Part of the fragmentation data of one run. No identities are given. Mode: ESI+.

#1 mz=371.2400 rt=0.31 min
major, above 20% of base peak: 195.114, 254.161, 118.088. moderate, 5-20%: 196.119, 194.130, 140.069, 167.117, 191.077, 255.162, 257.100, 188.070, 185.082, 256.164, 118.064, 237.133, 110.074, 151.051, 209.125, 149.110, 192.022, 300.162, 177.070, 193.108, 241.164, 111.077, 156.076, 175.120, 152.076, 178.083, 96.082, 132.083. minor, below 5%: 162.073, 261.045, 130.050, 165.147, 188.860.

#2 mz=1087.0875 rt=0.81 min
major, above 20% of base peak: 922.008, 923.013. moderate, 5-20%: 166.084, 168.096, 188.066, 156.079, 350.127, 521.262, 922.160.

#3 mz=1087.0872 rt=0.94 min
major, above 20% of base peak: 922.009, 166.086, 923.012. moderate, 5-20%: 210.052, 244.054, 575.630, 147.116, 471.201, 513.200, 650.383, 924.002, 188.069, 120.083. minor, below 5%: 922.218.

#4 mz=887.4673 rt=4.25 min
major, above 20% of base peak: 887.466, 383.228, 627.347, 480.279, 245.128, 384.233, 628.348. moderate, 5-20%: 263.139, 365.219, 360.193, 229.157, 507.256, 343.189, 481.282, 344.183, 337.219, 235.140, 772.405, 385.233, 211.142, 365.187, 440.244, 254.252, 366.225, 408.190, 505.283, 661.340, 408.114, 479.266, 512.796, 773.407, 695.375, 884.529, 337.970, 346.221, 326.221.

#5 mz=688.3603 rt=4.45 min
major, above 20% of base peak: 230.114, 360.188, 609.337. moderate, 5-20%: 231.117, 183.153, 610.346, 399.199, 213.088, 255.182, 594.327, 216.080, 396.721, 409.263, 685.413, 337.224, 211.143, 365.221, 671.372, 660.364, 581.333, 362.173, 501.977, 686.825, 384.206, 227.102, 227.171, 498.270, 217.130, 543.303, 686.337, 427.265, 509.222, 86.098, 525.264, 141.103, 153.820.

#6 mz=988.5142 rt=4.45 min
major, above 20% of base peak: 988.512, 986.533, 481.285, 480.283, 365.217, 360.194, 361.196. moderate, 5-20%: 724.409, 244.133, 725.396, 627.342, 482.294, 366.223, 486.233, 383.230, 249.162, 264.151, 263.137, 413.047, 555.619, 541.798, 707.299, 872.489, 376.198, 495.221, 534.254, 583.335, 341.177, 610.338, 608.332, 623.360, 408.202, 845.299, 831.324, 229.150, 726.410.

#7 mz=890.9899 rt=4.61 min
major, above 20% of base peak: 360.191, 361.196. moderate, 5-20%: 459.263, 263.141, 344.175, 390.198, 889.471, 825.602, 264.322, 362.194, 785.868, 215.142, 764.939, 697.667, 270.146. minor, below 5%: 360.710, 504.086, 733.781, 344.226, 684.982, 115.083, 355.286, 361.254, 487.268, 325.182, 763.395, 183.102, 229.167, 710.914, 874.461, 246.726, 773.529, 887.412, 471.214, 496.301, 656.206.

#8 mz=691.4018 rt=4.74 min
major, above 20% of base peak: 344.179, 345.182, 474.288, 51.067, 232.093, 455.266, 325.694, 475.124, 524.320, 229.161, 583.322, 380.156. moderate, 5-20%: 118.084, 199.143, 341.686, 339.217, 247.126, 381.176, 484.717, 199.112, 244.309, 195.950, 308.310, 401.100, 504.751, 682.390, 147.078, 346.183, 558.264, 616.332, 292.167, 299.144, 370.888, 314.178, 451.767, 591.177.

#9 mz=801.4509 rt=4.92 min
major, above 20% of base peak: 360.194, 164.084, 408.737, 120.060, 484.815, 594.223. moderate, 5-20%: 268.020, 708.046, 80.954, 479.194, 524.249, 396.274, 315.174, 361.186, 528.979, 696.929, 308.200, 357.201, 781.857, 133.056, 298.165, 687.905, 789.212, 646.771, 577.063, 221.115, 297.195, 360.133, 576.295, 638.365, 686.545, 263.137, 633.217, 696.887, 723.266, 543.331.

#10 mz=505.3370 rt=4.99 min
major, above 20% of base peak: 505.335. moderate, 5-20%: 260.994, 296.201, 95.086, 120.079, 226.111, 350.171, 294.885, 381.165, 217.100, 154.118, 227.143, 232.120, 243.145, 284.190, 181.136, 230.158, 233.215, 276.065, 280.103, 285.028, 251.085, 341.252, 166.992, 378.929, 412.119, 189.065, 250.145, 354.234, 81.071, 313.139, 339.067, 198.079, 311.169, 318.137, 328.971.

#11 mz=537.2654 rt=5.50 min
major, above 20% of base peak: 500.243, 481.090, 500.743. moderate, 5-20%: 174.042, 491.243, 65.892, 83.051, 183.030, 258.070, 501.247, 389.928, 112.047, 340.878, 280.069, 422.961, 189.161, 424.835, 390.038, 483.733, 149.061, 309.065, 266.131, 329.079, 492.253, 233.196, 265.111, 296.971, 424.221, 465.283, 474.279, 482.069, 328.955, 518.320, 204.054, 205.155, 491.278.

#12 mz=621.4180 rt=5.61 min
major, above 20% of base peak: 621.418. moderate, 5-20%: 251.120, 154.936, 217.133, 176.072, 526.503, 162.993, 185.169, 604.417, 468.840, 470.494, 257.027, 100.080, 317.074, 331.952, 374.926, 325.246, 303.135, 381.014, 515.017, 469.512, 233.090, 279.106, 349.212, 452.017, 453.197, 480.447, 618.862, 221.126, 342.197, 358.275, 542.955, 135.081, 264.073, 330.979, 422.140.

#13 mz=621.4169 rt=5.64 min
major, above 20% of base peak: 621.418. moderate, 5-20%: 526.517, 159.088, 234.184, 389.237, 334.886, 140.071, 383.268, 226.991, 321.183, 224.938, 282.026, 124.112, 191.025, 294.118, 430.658, 563.005, 529.034, 540.016, 147.117, 489.012, 392.811, 454.506, 495.292, 574.306, 275.950, 451.168, 520.985, 352.930, 411.208, 531.043. minor, below 5%: 331.218, 613.006, 412.996, 544.026, 545.163.

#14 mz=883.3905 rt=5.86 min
major, above 20% of base peak: 453.189. moderate, 5-20%: 454.193, 116.991, 182.138, 326.168, 652.505, 754.889, 298.143, 622.889, 132.991, 453.252, 555.919, 626.188, 633.657, 701.970, 790.149, 455.206, 521.171, 268.935, 843.018, 470.227, 682.129, 228.146, 583.268, 728.068, 755.042, 392.059, 472.221, 723.056, 668.918, 696.886, 849.970, 213.124, 451.523, 751.006, 788.960.

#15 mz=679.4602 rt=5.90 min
major, above 20% of base peak: 679.462. moderate, 5-20%: 363.108, 149.015, 409.871, 123.113, 590.859, 410.181, 188.115, 231.113, 268.123, 621.208, 238.106, 151.012, 259.026, 493.811, 462.132, 296.325, 130.046, 279.009, 413.262, 131.004, 362.653, 384.342, 459.035, 519.919, 590.125, 484.985, 324.215, 169.043, 381.149, 455.180, 604.855, 283.112, 523.930, 449.025, 372.337.

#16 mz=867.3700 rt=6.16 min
major, above 20% of base peak: 453.168, 454.171. moderate, 5-20%: 455.171, 437.193. minor, below 5%: 456.166.

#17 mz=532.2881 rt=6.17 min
major, above 20% of base peak: 437.192, 438.199, 119.087. moderate, 5-20%: 439.198, 122.013, 135.079, 303.121, 403.037, 281.135, 87.047, 415.212, 118.084, 342.951, 175.024, 367.008, 212.141, 436.410, 173.096, 111.044, 198.145, 359.133, 245.220, 116.068, 349.223, 215.983, 275.946, 290.027, 306.157, 385.832, 388.084, 413.193, 131.002, 392.751, 440.206. minor, below 5%: 407.110, 244.116.

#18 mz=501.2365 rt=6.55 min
major, above 20% of base peak: 335.153, 409.190, 353.163, 317.144, 336.160, 354.167, 410.195. moderate, 5-20%: 411.190, 294.067, 282.063, 406.076, 409.348, 413.174, 319.141, 335.657, 242.204, 291.146, 337.162, 369.087, 376.186, 378.654, 244.123, 473.064, 319.056, 408.922, 225.203, 281.152, 430.311, 368.286, 225.018, 247.051, 245.127, 391.149, 307.083, 333.058, 339.353.

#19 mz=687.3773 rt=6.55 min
major, above 20% of base peak: 409.190, 353.163, 335.155. moderate, 5-20%: 317.144, 336.156, 410.192, 318.144, 596.333, 411.186, 359.025, 389.179, 257.151, 194.079, 506.137, 380.168, 408.913, 415.221, 272.181, 281.142, 354.174, 425.668, 521.457, 684.326. minor, below 5%: 323.165, 448.727, 246.199, 337.156, 355.161, 483.699, 277.090, 151.012, 378.171, 545.246, 549.497, 532.707, 164.993.

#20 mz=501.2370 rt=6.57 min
major, above 20% of base peak: 335.154, 409.188, 353.164, 336.150, 317.142, 410.194, 354.166, 323.156. moderate, 5-20%: 318.150, 432.396, 354.208, 260.079, 222.100, 130.066, 202.091, 359.051, 319.146, 133.065, 285.166, 153.960, 232.069, 353.236, 364.928, 400.133, 131.002, 336.193, 233.020, 369.083, 409.014, 246.982, 324.162, 152.072, 113.886, 297.023, 279.155, 361.073.

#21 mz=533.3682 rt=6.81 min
major, above 20% of base peak: 533.367, 531.241. moderate, 5-20%: 530.237, 228.882, 199.096, 300.069, 135.088, 167.082, 463.188, 434.909, 242.151, 241.987, 485.344, 366.822, 386.313, 243.775, 307.993, 531.400, 162.048, 232.102, 443.186, 460.241, 281.208, 208.905, 461.188, 473.224, 337.170, 403.241, 290.200, 335.177, 237.052, 234.142, 213.954. minor, below 5%: 256.262, 429.132, 382.781.

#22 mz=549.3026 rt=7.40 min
major, above 20% of base peak: 379.173. moderate, 5-20%: 381.182, 233.113, 380.177, 139.028, 163.148, 217.139, 119.010, 162.051, 334.151. minor, below 5%: 487.321, 549.301, 377.124, 114.058, 149.018, 307.184, 234.111, 128.014, 68.984, 206.190, 305.136, 493.233, 215.108.

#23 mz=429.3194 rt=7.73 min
major, above 20% of base peak: 429.319. moderate, 5-20%: 343.224, 118.066, 324.332, 340.827, 129.100, 360.839, 134.931, 225.188, 228.142, 427.211, 342.911. minor, below 5%: 370.176.

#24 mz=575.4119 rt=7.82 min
major, above 20% of base peak: 379.169, 575.412, 380.178. moderate, 5-20%: 139.070, 373.139, 215.110, 513.322, 519.040, 233.108, 519.289, 367.214, 298.240, 246.957, 573.360, 381.177, 355.234, 332.181, 268.026, 321.005, 490.200, 83.081, 149.020, 240.946, 441.329, 524.198, 251.136, 437.134, 440.244, 391.032, 205.095, 236.948, 259.131, 377.159, 182.938, 243.282, 245.121.

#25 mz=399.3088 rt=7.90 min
major, above 20% of base peak: 399.312. moderate, 5-20%: 211.103, 134.092, 106.073, 340.219, 136.933, 275.696, 343.243, 357.182, 137.097, 283.270, 343.291, 353.734, 381.146, 233.157, 192.959, 217.960, 354.168, 315.106, 322.317, 119.049, 306.711.

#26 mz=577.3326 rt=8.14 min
major, above 20% of base peak: 379.170, 407.202, 380.173. moderate, 5-20%: 104.993, 233.112, 408.201, 577.336, 575.426, 261.139, 286.951. minor, below 5%: 357.407, 160.123, 302.928, 117.094, 149.015, 529.189, 575.350, 137.908, 217.068, 398.195, 150.032.

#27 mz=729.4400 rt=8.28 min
major, above 20% of base peak: 729.437, 583.381, 437.333, 531.284, 438.314, 591.537, 686.439. moderate, 5-20%: 184.073, 316.159, 117.092, 479.924, 199.163, 599.964, 478.301, 137.076, 532.282, 685.519, 95.092, 357.031, 229.150, 239.154, 164.013, 169.092, 564.482, 177.116, 508.335, 215.820, 315.110, 377.213, 400.862, 239.092, 348.860, 229.119, 379.169, 71.982, 517.045.

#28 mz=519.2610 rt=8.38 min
major, above 20% of base peak: 519.260. moderate, 5-20%: 516.357, 306.049, 517.367, 153.095, 184.982, 307.106, 194.043, 309.198, 245.083, 339.071, 308.112, 363.170, 220.036, 420.234, 309.978, 471.258, 324.036, 177.084, 517.221, 249.111, 265.911, 348.934, 233.105, 344.237, 191.025, 201.157, 503.430, 470.361, 517.320, 407.167, 415.030, 503.488, 465.918.

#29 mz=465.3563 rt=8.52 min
major, above 20% of base peak: 465.356. moderate, 5-20%: 353.232, 368.347, 354.234. minor, below 5%: 84.084, 327.934, 353.147, 311.313, 196.819, 205.993, 342.801, 95.087, 135.007, 203.105, 255.287, 147.028, 312.293, 201.090, 355.088, 240.151, 206.104, 365.054, 442.680, 458.086, 140.905, 152.988, 216.747, 176.068, 224.066, 242.282, 317.769, 462.389, 299.052, 391.201.

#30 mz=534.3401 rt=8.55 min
major, above 20% of base peak: 534.341, 422.215. moderate, 5-20%: 497.267, 291.078, 157.156, 531.384, 218.101, 363.181, 392.248, 479.276, 307.108, 345.183, 529.122, 177.066, 441.230, 96.935, 532.066, 343.169, 488.319, 479.307, 419.225, 423.191, 366.153, 387.233, 396.120, 459.517, 465.511, 290.211, 465.322, 532.222, 206.887, 532.392, 520.301, 277.938, 421.181, 438.208.

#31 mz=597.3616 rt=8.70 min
major, above 20% of base peak: 597.360, 494.315, 595.337. moderate, 5-20%: 399.196, 372.172, 409.292, 89.061, 483.044, 311.292, 183.070, 538.371, 211.132, 433.128, 574.873, 422.250, 239.160, 509.327, 210.085, 211.060, 229.065, 339.181, 379.336, 466.094, 193.089, 239.102, 246.149, 422.291, 459.291, 534.370, 252.164, 284.143, 427.224, 536.333, 410.286, 535.354, 595.517.

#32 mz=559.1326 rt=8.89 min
major, above 20% of base peak: 559.130. moderate, 5-20%: 181.161, 199.169, 149.071, 471.021, 210.027, 357.064, 409.091, 556.791, 217.203, 379.363, 158.968, 181.184, 263.912, 226.946, 225.066, 515.880, 214.167, 341.995, 120.935, 536.490, 418.301, 544.500, 140.116, 287.993, 331.189, 374.093, 309.824, 135.005, 223.061, 472.260, 448.272, 556.294, 190.987, 355.077, 253.138.

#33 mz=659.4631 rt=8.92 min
major, above 20% of base peak: 521.459, 522.464, 186.123. moderate, 5-20%: 256.164, 216.170, 551.322, 607.401, 657.404, 187.130, 447.289, 521.593, 657.649, 563.509, 120.974, 206.136, 233.175, 409.891, 166.097, 315.988, 522.529, 162.051, 175.143, 321.860, 656.579, 115.077, 323.178, 176.157, 215.141, 477.415, 389.249, 416.258, 549.031, 563.382, 285.240, 331.250, 521.403.

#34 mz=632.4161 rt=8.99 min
major, above 20% of base peak: 632.415, 573.397, 495.435, 575.380, 348.147, 572.392, 520.285, 629.422, 460.271. moderate, 5-20%: 182.087, 244.140, 339.163, 251.180, 301.215, 630.458, 506.338, 233.081, 296.129, 439.531, 493.025, 345.789, 349.146, 361.164, 310.101, 116.075, 221.173, 334.220, 495.463, 119.086, 463.223, 464.257, 198.944, 280.150, 359.217, 365.012, 551.816.

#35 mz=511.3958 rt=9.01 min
major, above 20% of base peak: 511.396. moderate, 5-20%: 358.377, 469.301, 391.201, 440.303, 326.143, 149.023, 179.119, 335.173, 468.333, 509.412, 144.089, 186.950, 290.803, 140.061, 393.307, 257.240, 343.147, 185.889, 229.068, 256.259, 219.171, 58.974, 184.888, 508.331, 309.083, 380.207, 504.667, 246.861, 259.170, 287.090, 409.251, 242.851, 345.171, 399.277, 162.106.

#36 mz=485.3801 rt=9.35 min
major, above 20% of base peak: 485.379. moderate, 5-20%: 367.687, 436.054, 184.891, 458.358, 202.900, 328.179, 228.140, 469.318, 294.152, 483.375, 483.533, 148.034, 163.143, 403.062, 465.313, 345.231, 296.352, 447.246, 155.092, 449.376, 244.869, 369.122, 482.327, 220.943, 397.030, 482.201, 459.380. minor, below 5%: 371.103, 301.283, 480.540.

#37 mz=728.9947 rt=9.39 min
major, above 20% of base peak: 685.436, 686.437. moderate, 5-20%: 687.435, 591.534, 728.987, 685.546, 210.114, 685.621, 157.105, 186.122, 539.334, 175.132, 176.069, 263.185, 507.662, 589.532, 322.309, 726.641. minor, below 5%: 239.233, 327.278, 390.257, 506.463, 727.472, 255.880, 273.192, 389.257, 603.406, 221.143, 472.920, 709.738, 355.222, 447.283, 477.297, 677.437, 687.517, 353.303.

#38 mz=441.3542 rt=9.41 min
major, above 20% of base peak: 441.356. moderate, 5-20%: 286.806, 135.044, 163.918, 345.234, 417.305, 167.105, 364.894, 372.168, 175.032, 184.896, 299.259, 302.827, 353.684, 120.082, 175.145, 147.044, 302.986, 165.063, 358.143, 347.209, 439.418, 287.204, 399.232, 90.974, 224.938, 436.946.

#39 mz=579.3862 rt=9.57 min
major, above 20% of base peak: 537.309, 538.308, 184.887. moderate, 5-20%: 539.317, 538.609, 282.811, 284.287, 175.032, 176.043, 380.288, 520.862, 168.039, 238.108, 355.144, 361.261, 496.398, 269.172, 158.024, 243.030, 515.495, 87.047, 299.188, 301.210, 310.822, 326.297, 354.122, 536.844, 186.125, 344.809, 353.127, 448.234, 146.909, 383.310, 536.395, 553.516, 349.164.

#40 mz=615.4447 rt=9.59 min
major, above 20% of base peak: 615.445. moderate, 5-20%: 438.278, 416.247, 347.880, 178.901, 311.138, 312.300, 337.120, 144.073, 256.186, 374.319, 389.312, 322.210, 357.152, 531.295, 569.438, 399.700, 611.894, 422.246, 133.086, 271.136, 292.205, 328.150, 335.257, 184.887, 525.291, 272.119, 226.877, 355.077, 272.244, 290.956, 344.142, 359.112, 311.833, 586.022, 195.135.

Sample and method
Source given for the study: Homo sapiens
Instrument: maXis
Preparation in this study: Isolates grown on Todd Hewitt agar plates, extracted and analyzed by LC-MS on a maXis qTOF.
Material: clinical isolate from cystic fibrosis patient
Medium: Todd Hewitt agar
Study: CF Strains Todd Hewitt Agar
